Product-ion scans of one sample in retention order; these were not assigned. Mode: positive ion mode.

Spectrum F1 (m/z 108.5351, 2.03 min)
76.0866/95
87.0000/999
90.9436/856
96.0076/983
100.1218/444

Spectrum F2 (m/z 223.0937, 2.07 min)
97.9701/824
104.0505/341
141.9568/468
159.9740/436
165.9395/571
169.0784/127
179.1687/579
192.0558/468
204.0365/539
223.0898/999

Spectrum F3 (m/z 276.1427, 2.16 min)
116.0285/382
132.0588/512
134.0469/366
148.0380/357
154.1293/317
154.8854/357
158.0584/560
159.0898/300
162.0353/487
171.0849/171
185.1517/520
186.0806/552
193.0930/244
200.9305/430
205.0970/495
206.0661/309
213.0908/471
221.0334/439
233.1264/999
238.0841/357
244.1186/366
252.0242/495
255.1455/211
257.0288/130
257.2515/284
259.1845/317
263.0135/154
276.1446/227

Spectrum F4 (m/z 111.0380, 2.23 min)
87.0049/999
89.0089/774
96.0096/637
98.9003/350
99.0119/899
99.9688/537

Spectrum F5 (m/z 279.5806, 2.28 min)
98.9774/459
106.8882/40
118.0673/385
141.1020/432
143.0735/547
144.0644/358
154.0626/122
155.0636/364
170.0542/338
172.1266/351
179.1101/283
182.1183/203
183.0612/230
186.0806/398
191.0679/236
207.1376/391
221.0659/283
232.0676/486
233.1226/344
234.0645/338
235.0296/351
235.1028/364
243.1566/182
263.1069/364
268.0678/999
270.2748/344
277.0757/823

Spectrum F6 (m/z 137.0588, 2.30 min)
78.1677/225
137.0597/999

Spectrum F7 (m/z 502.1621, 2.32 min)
127.0830/325
163.0761/250
167.0656/387
169.0396/237
171.0434/350
185.0760/524
191.0131/431
202.0452/406
204.1359/400
206.0490/243
226.1312/406
237.0302/187
257.1149/406
262.0987/450
264.0333/181
267.0557/381
271.2825/474
285.0743/275
286.1191/287
289.8705/250
327.1876/331
406.9284/456
411.1177/168
413.7661/262
439.2542/243
439.9711/187
471.1008/218
502.1632/999

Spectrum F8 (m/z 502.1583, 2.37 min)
139.0410/193
151.0745/206
162.8782/197
176.1086/253
186.0943/206
189.1139/270
192.1027/193
202.0791/189
229.0633/180
239.1590/309
240.1376/180
243.1351/202
245.1261/184
257.1341/189
273.1028/202
297.1245/206
301.0575/257
306.1389/236
312.1226/287
315.1043/300
337.0889/223
349.0440/202
365.1512/180
370.1407/180
390.0325/189
480.9681/240
499.0090/244
502.1623/999

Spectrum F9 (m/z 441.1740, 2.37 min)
113.0331/412
116.0671/430
118.0825/388
140.0697/412
159.0422/279
163.1143/315
172.1006/351
173.0146/339
181.0542/303
181.1031/303
185.0787/327
186.0916/315
197.1249/285
199.1200/369
204.0735/279
204.9946/291
239.0699/357
241.1275/303
263.0587/272
278.9718/309
301.0817/339
337.1473/272
368.2118/351
417.1699/351
423.1925/279
423.2539/363
425.1004/297
441.1784/999

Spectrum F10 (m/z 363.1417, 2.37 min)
98.0619/273
118.0847/341
130.0426/261
153.0724/403
165.0572/329
167.0706/999
168.0692/341
178.0768/323
182.0487/360
195.0122/397
209.0476/298
213.1605/279
217.0880/360
228.0965/304
237.1588/397
239.1344/304
256.9684/391
258.1392/285
261.0346/379
269.1291/360
287.0817/267
297.0046/329
299.0534/279
307.1867/267
312.0945/267
346.1235/366
353.8665/267
360.9355/316

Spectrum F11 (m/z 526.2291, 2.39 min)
156.0803/280
158.2060/280
195.0989/999
195.1316/523
211.0781/660
221.0809/321
227.0979/369
232.0860/291
238.9900/345
261.0989/404
265.1264/333
267.1126/404
268.0964/380
269.1227/357
293.1017/339
299.1360/351
301.9931/345
311.1268/327
319.1401/380
325.1486/327
344.1736/315
347.1467/315
350.1220/285
380.0662/303
427.1975/333
428.0855/285
474.1565/339
524.0869/351

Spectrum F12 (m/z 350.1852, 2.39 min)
110.0685/675
127.0360/690
147.0481/774
162.0349/816
165.0496/507
165.0981/535
177.0041/633
186.0835/577
188.0029/507
194.1277/690
209.1195/591
228.0246/760
236.9875/591
242.9461/436
243.1414/591
245.0857/633
255.0473/605
283.1076/760
289.0961/605
303.0892/718
313.1349/900
331.0430/591
332.1181/549
333.1406/605
333.2930/422
335.0773/577
337.2423/999
348.2386/648

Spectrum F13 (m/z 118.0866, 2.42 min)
91.6275/186
118.0850/999

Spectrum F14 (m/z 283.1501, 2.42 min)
78.9677/80
89.0578/746
95.0440/653
97.9891/480
109.0281/999
109.0987/733
113.0563/719
123.0812/626
127.0741/733
162.0598/679
163.0711/706
166.0957/519
180.1600/493
181.0523/946
183.0963/426
189.1084/706
210.8132/186
224.7761/306
231.0997/480
232.1586/919
244.8553/293
254.0259/519
254.2161/80
255.1234/586
259.0343/346
276.8145/80

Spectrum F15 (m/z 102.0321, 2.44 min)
85.0956/144
90.5270/647
97.0350/623
99.5280/999

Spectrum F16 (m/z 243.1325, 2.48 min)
109.0967/333
123.1077/54
132.1021/918
133.1049/171
140.0432/558
144.1194/306
149.0945/378
151.0793/459
155.0693/324
157.1027/279
160.9179/441
161.1349/513
162.0547/360
163.1168/513
173.0800/495
178.9719/549
181.0496/414
187.0501/324
195.1455/495
197.1307/747
202.1017/387
206.1918/468
207.1320/270
208.1375/441
208.1690/396
215.0717/549
225.1518/243
243.1296/999

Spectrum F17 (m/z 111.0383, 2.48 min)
79.0161/369
87.0039/999
88.0215/248
99.0133/292
102.0306/189
108.0187/126

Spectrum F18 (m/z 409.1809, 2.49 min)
106.0268/515
123.0129/242
174.1880/454
181.0817/379
184.0729/522
203.0836/409
209.0907/280
230.1186/340
243.1289/265
250.0668/318
254.1052/371
265.0810/280
268.0735/363
272.0689/454
278.1601/810
279.0907/401
307.1135/515
341.2258/280
347.0636/265
365.2196/401
366.2080/371
369.0820/280
371.1817/303
373.1913/295
385.1443/272
391.1758/295
406.8643/250
409.1853/999

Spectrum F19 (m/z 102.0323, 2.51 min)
79.0180/999
88.0235/923
89.0897/62
97.0310/493

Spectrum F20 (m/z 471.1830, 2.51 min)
96.0175/214
134.0423/162
183.0720/193
184.0686/153
195.0621/171
205.0828/144
209.0757/205
243.0863/307
256.1118/169
282.9336/141
283.1153/250
283.1476/165
284.1487/165
289.1129/150
289.1365/141
304.0866/132
335.2227/171
341.1433/180
347.1672/150
357.1122/190
379.9730/171
391.2032/153
417.4540/184
441.1949/184
446.8235/132
456.2518/175
469.1580/169
471.1824/999

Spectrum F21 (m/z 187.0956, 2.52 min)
95.0847/296
101.0190/339
123.0804/771
124.0845/475
151.0719/370
163.1142/314
163.9633/197
164.0779/296
169.0903/721
170.0828/271
171.0278/197
171.1032/339
174.0096/481
187.0990/999

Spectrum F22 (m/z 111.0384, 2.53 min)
74.9740/535
77.9973/543
87.0016/999
87.0246/166
87.0450/158
88.0213/175
96.0058/421
97.0311/675
98.9043/105
99.0131/736
99.0526/131
100.0324/596
100.9451/491
105.0145/631
111.0383/482

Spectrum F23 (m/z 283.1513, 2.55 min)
123.0349/338
141.0926/479
142.9523/421
143.0950/528
147.0625/405
149.0921/470
153.0945/454
159.0046/462
177.0067/297
177.1257/487
181.0683/446
189.1111/495
203.9940/305
205.0885/429
207.2236/487
218.0879/305
220.1094/355
231.1238/281
248.9065/537
251.0870/495
251.1351/561
251.1918/537
259.0343/405
259.1591/602
260.0334/355
264.1722/537
265.1389/586
283.1500/999

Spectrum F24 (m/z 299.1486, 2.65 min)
121.0999/477
125.1297/432
127.1122/495
137.0952/441
139.1137/351
143.1021/432
149.0775/360
173.0996/576
179.1102/621
185.0354/477
190.1130/432
191.1041/756
196.8877/432
203.0681/504
203.1033/414
223.1309/612
231.1359/486
233.1288/378
241.0349/342
245.1122/999
246.1230/468
248.0792/540
253.1553/459
254.0751/576
266.1014/432
281.1575/423
283.1727/504
297.1665/504

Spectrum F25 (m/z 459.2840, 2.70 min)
89.0596/352
121.0627/474
125.0719/352
133.0900/510
147.0721/410
155.0389/467
175.1022/431
177.1109/410
195.0815/453
211.0845/510
216.9297/367
221.1376/381
224.0315/439
249.1480/359
250.9461/474
256.1372/496
256.8281/446
263.1296/367
265.1391/345
271.1122/633
308.1699/460
333.0315/439
395.2477/374
412.1380/618
415.6890/424
439.2916/431
440.1712/496
459.2877/999

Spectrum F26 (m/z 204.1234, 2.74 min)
86.0980/623
128.9453/478
131.0487/341
132.0997/452
141.1280/265
142.0860/418
143.1044/316
144.1063/384
149.0968/367
158.0084/256
158.1159/922
159.1200/427
160.1974/222
167.1092/384
185.1219/504
186.1186/487
204.1207/999

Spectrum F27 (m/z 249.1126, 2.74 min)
87.0747/129
100.0443/123
133.0980/110
139.0715/118
147.1106/123
157.0627/162
159.0802/247
161.0616/170
170.0672/140
172.0837/121
175.0838/123
178.0634/104
189.0878/140
189.1903/156
190.0554/137
199.0778/118
204.0747/135
209.1136/112
213.1111/324
214.1251/112
216.0815/129
218.0995/137
220.1005/154
221.1280/135
231.0240/135
231.0544/137
231.1233/167
249.1149/999

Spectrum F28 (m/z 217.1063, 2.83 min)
126.9709/260
129.0536/260
129.0694/206
135.0499/220
141.0736/260
153.0944/211
155.0715/470
159.0470/269
170.0749/191
171.9857/255
173.0826/583
174.0829/235
174.9574/93
186.0697/215
189.0896/279
198.1476/289
199.0976/568
208.0971/358
217.1041/999

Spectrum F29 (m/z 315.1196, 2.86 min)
97.0272/479
99.0427/430
120.0818/479
122.0599/366
143.0949/471
145.1114/763
149.0603/569
152.0411/374
171.0875/447
191.1092/357
211.0686/366
214.0495/463
219.0753/341
247.1188/414
248.0854/528
263.0811/495
269.0475/512
271.1613/357
279.1809/430
279.2041/609
281.1407/422
287.0849/374
299.0567/390
299.1530/999
300.1509/455
305.0926/560
313.0960/617
313.1359/569

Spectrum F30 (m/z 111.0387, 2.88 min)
87.0028/765
97.0252/843
99.0110/674
105.0159/830
111.0392/999

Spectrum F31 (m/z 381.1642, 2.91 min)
89.0239/300
139.0409/339
139.0573/273
156.0876/333
167.0629/344
168.9051/251
170.0723/246
182.0539/262
187.1409/344
202.1128/279
207.0658/540
219.1341/273
237.1035/333
245.1227/268
248.1322/262
260.1070/360
286.1761/273
290.2089/251
292.0846/262
302.1205/295
309.0847/273
333.1292/295
345.1418/584
349.1700/306
361.1278/284
363.1607/524
365.1547/251
381.1658/999

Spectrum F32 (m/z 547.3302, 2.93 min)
89.0596/289
133.0874/415
138.0278/273
157.0852/273
159.1023/295
161.1197/289
170.1113/284
177.1154/999
181.0525/273
216.0990/382
221.1457/355
224.0464/333
243.0916/295
271.0729/273
288.1537/295
297.1038/295
308.1071/382
309.2107/322
335.0988/289
356.0948/333
370.6570/306
375.0983/344
517.4225/382
526.9907/530
527.5052/311
538.9214/349
545.1889/611
547.3378/655

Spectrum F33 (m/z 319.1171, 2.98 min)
84.0736/438
91.0574/471
103.9714/454
126.0899/405
133.0888/586
151.0389/999
151.0744/429
151.1098/545
153.0772/446
177.0492/421
181.0656/429
182.0352/512
193.0378/471
208.0054/471
209.1510/405
219.0224/396
241.0842/454
257.1276/388
264.1269/471
265.1451/768
267.1563/487
268.2426/537
273.1027/421
275.0872/487
301.0953/421
302.0965/471
303.1201/396
314.8784/454

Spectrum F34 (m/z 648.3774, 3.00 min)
89.0614/431
99.0407/301
133.0849/313
181.0506/591
199.0665/290
199.0973/296
247.0593/254
259.0532/325
277.1053/402
285.1177/331
286.2299/290
311.1080/307
318.0504/290
330.1931/296
337.1652/349
401.1501/296
406.0423/337
419.2509/266
449.1920/290
456.2514/301
471.1349/278
474.1515/296
537.0721/337
578.1968/378
583.2412/331
599.0848/372
631.3473/639
648.3782/999

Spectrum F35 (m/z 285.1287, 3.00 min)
135.0753/424
141.1208/266
149.0919/234
158.1083/215
161.1297/360
162.1001/379
167.0680/341
182.0512/215
193.0542/253
207.0574/322
207.1032/221
209.1106/297
211.1017/379
212.1225/272
222.1282/297
225.1128/171
226.1250/240
233.1134/379
243.2402/322
249.1070/247
249.1447/455
252.1029/297
267.1237/272
267.1692/322
268.0667/297
275.1234/424
282.1381/133
285.1265/999

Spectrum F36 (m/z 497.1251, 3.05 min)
119.8952/258
140.0389/373
151.0743/362
167.0757/346
167.1066/329
169.0860/357
170.0490/263
177.0539/324
181.0477/999
191.0597/263
199.0637/296
251.1255/329
267.1302/258
281.1639/269
287.0579/302
295.0752/390
295.1538/274
309.1511/285
325.0796/324
343.0877/302
346.0862/269
362.0691/313
366.1658/280
380.7326/280
395.7614/373
479.1166/302
493.7469/269
495.2222/329

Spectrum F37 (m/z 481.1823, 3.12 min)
121.0976/182
137.0609/999
138.0613/265
143.1162/201
152.0458/207
181.0500/169
221.0598/207
222.0610/211
229.1151/198
247.9192/166
256.0192/169
259.0915/175
265.0921/361
266.0881/303
267.0651/179
282.0812/294
285.1198/686
297.1246/641
298.1056/281
301.0799/211
315.1299/249
328.1310/175
383.1333/191
397.0158/195
414.1862/175
421.1616/326
433.1576/191
433.1960/230

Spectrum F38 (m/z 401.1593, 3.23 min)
87.0449/759
99.0387/480
104.0687/440
112.0502/413
125.0918/400
149.0943/533
159.0846/486
167.0705/400
187.0879/413
189.0836/366
211.0895/999
218.0906/393
225.0799/386
234.0796/573
235.0844/373
262.1500/360
271.1611/506
315.0881/393
323.1295/433
330.1054/400
336.0309/426
337.0666/453
351.1116/426
369.1541/426
382.2778/386
382.7251/380
385.2453/406
401.1640/566

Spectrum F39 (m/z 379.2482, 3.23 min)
89.0577/999
107.0732/512
112.9928/424
123.0414/431
133.0543/551
133.0828/679
138.0674/496
139.1159/416
141.0783/503
172.1082/488
177.1076/951
181.0509/607
189.1166/440
195.1202/416
196.0933/551
203.1230/448
212.0762/464
249.1120/512
252.1660/424
254.1366/503
265.1684/471
267.1041/448
304.1418/456
305.1167/480
362.2205/496
362.7198/551
363.3221/488
369.2152/496

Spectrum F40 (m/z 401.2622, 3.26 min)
89.0582/394
113.0583/333
124.0810/375
130.0991/394
131.0805/321
134.0897/363
145.0658/454
155.0951/460
167.0654/406
188.1106/430
199.1281/381
221.1433/515
239.0942/321
253.0476/333
261.1179/424
287.1724/327
315.0405/400
330.1101/315
346.2305/424
351.2172/333
353.1784/351
362.2242/424
384.1621/369
384.2410/763
384.7365/375
389.1179/321
392.7557/999
393.2386/672

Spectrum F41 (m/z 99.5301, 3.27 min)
80.9890/347
99.5299/999

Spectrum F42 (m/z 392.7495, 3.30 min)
89.0575/999
155.1004/496
159.0944/387
160.0663/472
167.0343/364
177.0459/457
177.1095/457
181.0625/356
197.0323/441
221.1098/372
221.1453/511
222.1337/465
227.1721/403
241.1608/573
255.0719/364
256.0794/457
265.1580/434
275.1889/426
309.1855/403
310.1756/434
335.1782/534
335.9356/457
348.1115/364
353.1404/581
355.2542/387
366.1272/403
373.1096/395
384.2271/441

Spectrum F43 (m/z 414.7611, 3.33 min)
119.0911/585
121.0341/549
124.0796/594
133.0842/864
137.1044/540
147.1008/612
155.0919/999
167.0584/540
173.0561/495
177.1042/504
188.0961/477
199.1235/558
199.1449/648
212.1311/594
221.1387/558
235.0568/585
238.0470/504
261.0727/657
262.0822/585
302.1143/666
347.1074/513
353.1519/567
361.1766/486
394.6940/549
398.0145/477
398.2327/477
406.7839/648
413.1874/477

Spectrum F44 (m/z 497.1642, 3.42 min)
77.8867/186
107.0506/205
133.0543/157
136.0102/149
151.0374/845
151.0659/255
152.0425/165
153.0560/151
169.0524/258
181.0968/159
185.0825/361
186.0860/300
195.0813/191
211.0663/194
223.1128/149
224.0864/162
227.1095/151
243.1130/165
275.1199/175
279.1375/321
281.1371/149
293.1027/170
296.0824/165
297.1464/999
298.1457/284
313.0945/372
317.1681/162
479.2817/151

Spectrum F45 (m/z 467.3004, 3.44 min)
89.0582/671
124.0800/605
145.0466/365
148.9997/408
149.1040/438
155.1006/372
168.1102/387
177.1096/394
179.1393/503
185.0839/554
207.0974/496
211.0786/394
216.0813/379
218.0524/438
221.1397/999
276.1597/489
320.1633/496
364.7027/372
406.2506/510
427.1147/452
428.2658/474
444.6574/445
450.2634/474
458.7800/751
459.2286/379
459.7314/401
464.1921/445
465.2892/408

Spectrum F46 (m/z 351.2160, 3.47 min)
139.0782/774
140.9789/647
147.0983/830
151.0936/661
167.0652/408
182.0590/718
187.1122/591
217.1255/859
224.1233/295
229.0848/718
229.1540/760
258.0939/830
266.1462/774
271.1706/267
282.1344/479
293.1418/521
294.1808/450
296.1651/760
310.0776/718
315.1671/436
317.1324/380
317.1642/577
330.1710/577
331.1506/746
332.1172/563
333.2921/999
345.9045/253
349.1913/633

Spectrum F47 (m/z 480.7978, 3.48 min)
101.0667/560
107.0422/382
120.0801/479
124.0820/487
137.0548/999
151.0349/731
151.0814/422
159.0969/390
177.1078/601
181.0411/398
183.0603/479
199.0746/439
211.0754/439
221.1334/471
237.1000/422
239.1553/439
279.0275/422
290.1101/479
309.1925/414
323.2505/374
403.6777/439
417.1565/366
439.7573/390
447.1838/398
458.7891/471
463.3479/374
478.0024/406
478.2627/390

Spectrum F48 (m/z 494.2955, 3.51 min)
102.0667/420
121.0975/434
127.0962/510
133.0872/999
153.0918/386
165.0901/379
177.1108/400
191.1089/365
199.1196/400
227.1663/372
235.0750/469
235.1055/365
243.1501/400
247.0778/400
256.0572/386
267.1819/358
269.0503/482
297.1479/593
314.1234/379
341.1259/413
351.1970/434
396.1802/358
412.1777/400
413.1145/372
431.2903/434
462.1551/365
492.2720/489
492.3073/434

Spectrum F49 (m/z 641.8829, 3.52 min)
103.0510/553
107.0669/396
117.0885/487
159.0820/438
167.0619/528
199.0635/380
203.0718/388
211.1564/405
225.1424/405
236.1521/561
249.1099/603
257.1272/388
261.1079/454
267.1494/528
269.0894/413
311.1358/405
324.1234/413
348.1451/388
350.1360/421
385.1084/421
404.7210/528
412.7509/438
416.1545/471
417.1584/999
471.0309/429
506.8766/537
512.1445/644
609.1542/388

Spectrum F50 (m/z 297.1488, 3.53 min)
90.0001/315
95.0827/446
117.0671/292
127.1031/392
128.0551/246
132.0587/438
140.1448/392
145.0993/492
167.1384/607
168.1437/438
182.1021/230
185.0947/284
194.0803/415
209.1192/307
211.0694/522
212.0746/999
215.0831/223
220.9328/277
225.0914/330
226.0921/415
235.1026/377
251.0813/369
275.2717/269
279.1383/692
280.1348/315
281.0972/230
282.2048/207
295.2049/384

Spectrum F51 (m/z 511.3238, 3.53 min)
89.0689/567
125.0606/474
133.0873/999
151.1011/449
153.0993/466
157.0950/491
159.1122/474
196.1267/610
217.1228/457
221.1350/533
249.0787/474
265.1551/474
310.1060/500
313.1028/660
314.0814/500
357.1269/550
404.4855/466
409.2089/457
438.1420/542
465.7738/576
477.1342/491
491.2497/449
498.5067/449
502.8102/923
503.3200/491
507.5071/584
509.2457/559
511.3184/466

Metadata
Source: Homo sapiens
MS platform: maXis
Study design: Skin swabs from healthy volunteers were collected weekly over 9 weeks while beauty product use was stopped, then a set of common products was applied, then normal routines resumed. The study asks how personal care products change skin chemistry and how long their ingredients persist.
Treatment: personal products resumed
Method: C18 positive ESI, maXis Q-TOF
Material: skin swab, Face
Clinical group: healthy
Time: week 9
Dataset: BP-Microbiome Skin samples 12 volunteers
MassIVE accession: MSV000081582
